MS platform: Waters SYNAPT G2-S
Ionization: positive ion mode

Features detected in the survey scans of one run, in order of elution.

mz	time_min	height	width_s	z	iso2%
190.931	8.15	3.3e2	15	-	-
174.008	8.15	2.6e2	36	-	-
142.959	8.18	4.5e2	13	-	-
117.953	8.18	3.1e2	11	-	-
165.985	8.18	1.7e2	20	-	-
125.980	8.23	6.0e2	44	-	-
194.116	8.23	4.0e2	17	-	-
143.954	8.23	3.0e2	43	-	-
114.959	8.23	2.7e2	11	-	-
97.984	8.23	2.7e2	15	-	-
261.131	8.23	2.3e2	17	-	-
168.993	8.23	2.3e2	15	-	-
347.187	8.26	6.2e2	8	-	-
99.505	8.26	3.6e2	25	-	-
199.146	8.26	2.6e2	15	-	-
131.080	8.26	2.2e2	14	-	-
284.238	8.29	4.3e2	27	-	-
345.190	8.29	4.3e2	13	-	-
413.271	8.29	3.4e2	46	-	-
227.055	8.29	1.8e2	15	-	-
236.937	8.29	1.5e2	14	-	-
138.037	8.32	4.8e2	27	-	-
162.087	8.32	4.0e2	17	-	-
301.077	8.32	3.2e2	17	-	-
119.079	8.32	3.0e2	22	-	-
195.097	8.32	2.4e2	25	-	-
192.936	8.32	2.1e2	17	-	-
111.962	8.35	4.8e2	11	-	-
140.989	8.35	4.7e2	14	-	-
274.172	8.35	2.4e2	19	-	-
116.970	8.38	6.2e2	30	-	-
151.052	8.38	4.0e2	27	-	-
97.955	8.38	2.2e2	21	-	-
124.958	8.43	2.8e2	19	-	-
163.034	8.43	2.7e2	19	-	-
145.030	8.43	2.7e2	63	-	-
170.091	8.43	2.5e2	10	-	-
211.061	8.46	5.3e2	13	-	-
149.018	8.46	2.7e2	11	-	-
284.295	8.46	2.3e2	38	-	-
